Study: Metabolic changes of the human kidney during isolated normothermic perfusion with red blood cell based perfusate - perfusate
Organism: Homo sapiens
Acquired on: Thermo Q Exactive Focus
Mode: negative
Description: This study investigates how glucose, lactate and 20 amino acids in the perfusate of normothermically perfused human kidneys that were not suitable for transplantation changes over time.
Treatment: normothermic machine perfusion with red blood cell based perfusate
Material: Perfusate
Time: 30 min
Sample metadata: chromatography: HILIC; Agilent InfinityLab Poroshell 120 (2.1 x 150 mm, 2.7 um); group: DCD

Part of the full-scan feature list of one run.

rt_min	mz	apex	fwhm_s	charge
18.95	288.949	3.2e4	58	-
18.97	156.005	1.8e5	513	-
18.97	348.103	1.3e5	438	-
18.99	76.970	9.4e4	4	-
19.00	140.986	9.6e4	31	-
19.00	125.900	3.5e4	5	-
19.01	92.034	2.0e5	54	-
19.01	79.956	3.1e4	6	-
19.02	350.861	3.7e4	57	-
19.02	118.999	5.0e4	7	-
19.03	96.977	1.2e5	94	-
19.03	265.147	7.6e4	71	-
19.04	174.899	4.8e4	22	-
19.04	125.900	3.2e4	3	-
19.06	79.956	3.1e4	1	-
19.06	174.899	4.4e4	1	-
19.06	110.975	3.7e4	65	-
19.08	270.888	3.8e4	65	-
19.10	119.070	4.3e4	5	-
19.10	175.020	3.4e4	4	-
19.13	196.910	1.1e5	66	-
19.13	76.970	1.1e5	9	-
19.13	197.903	4.1e4	78	-
19.13	190.035	3.5e4	59	-
19.14	213.963	4.7e4	68	-
19.14	125.900	3.7e4	11	-
19.16	119.001	4.8e4	12	-
19.16	174.895	3.8e4	9	-
19.18	76.970	1.0e5	3	-
19.18	388.893	4.2e4	34	-
19.21	188.059	3.7e4	123	-
19.22	76.970	1.0e5	3	-
19.25	79.956	3.1e4	18	-
19.26	284.919	3.0e5	77	-
19.26	273.883	1.5e5	83	-
19.26	349.098	8.2e4	290	-
19.26	139.007	4.0e4	67	-
19.26	125.900	3.1e4	6	-
19.27	78.959	4.1e4	8	-
19.28	236.929	8.7e4	60	-
19.28	174.899	5.3e4	58	-
19.28	285.919	6.6e4	62	-
19.29	76.970	9.8e4	3	-
19.30	270.062	4.8e4	54	-
19.30	216.853	9.1e4	59	-
19.30	112.955	4.5e4	99	-
19.32	158.952	8.8e4	50	-
19.32	78.959	3.2e4	2	-
19.33	76.970	1.1e5	6	-
19.34	424.077	3.8e4	112	-
19.35	125.900	3.8e4	7	-
19.41	118.999	4.7e4	7	-
19.41	125.900	4.1e4	5	-
19.42	292.086	9.7e4	55	-
19.43	290.077	3.6e4	52	-
19.44	76.970	1.1e5	3	-
19.45	96.977	1.4e5	19	-
19.46	290.107	4.1e4	50	-
19.46	289.076	2.5e5	62	-
19.46	118.999	4.2e4	3	-
19.49	140.986	7.0e4	2	-
19.49	119.070	4.0e4	5	-
19.49	132.030	3.3e4	64	-
19.49	79.956	3.1e4	7	-
19.50	76.970	1.2e5	4	-
19.51	111.000	5.6e4	354	-
19.53	119.000	4.6e4	8	-
19.53	272.063	1.2e5	98	-
19.55	232.979	1.5e5	154	-
19.55	76.970	1.1e5	3	-
19.55	79.956	3.2e4	6	-
19.56	186.077	9.7e4	128	-
19.56	125.900	4.0e4	11	-
19.60	76.970	1.1e5	4	-
19.60	119.069	4.3e4	5	-
19.61	174.040	3.1e4	54	-
19.62	140.986	8.0e4	8	-
19.63	288.082	1.1e5	107	-
19.63	436.059	1.0e5	157	-
19.64	119.000	4.2e4	3	-
19.66	79.956	3.6e4	7	-
19.67	96.977	1.4e5	18	-
19.70	76.970	1.0e5	5	-
19.70	615.174	8.2e4	105	-
19.70	125.900	4.2e4	6	-
19.73	125.900	4.3e4	6	-
19.75	79.956	3.7e4	7	-
19.77	140.986	6.9e4	22	-
19.77	76.970	1.2e5	13	-
19.78	147.946	4.7e4	194	-
19.79	184.994	1.1e5	386	-
19.79	137.035	3.4e4	296	-
19.82	222.968	3.1e4	66	-
19.82	229.119	7.6e4	93	-
19.83	123.902	1.1e5	622	-
19.83	348.934	4.9e4	83	-
19.87	168.050	1.5e5	269	-
19.87	249.986	3.8e4	72	-
19.88	125.900	3.8e4	6	-
19.93	248.989	4.1e4	69	-
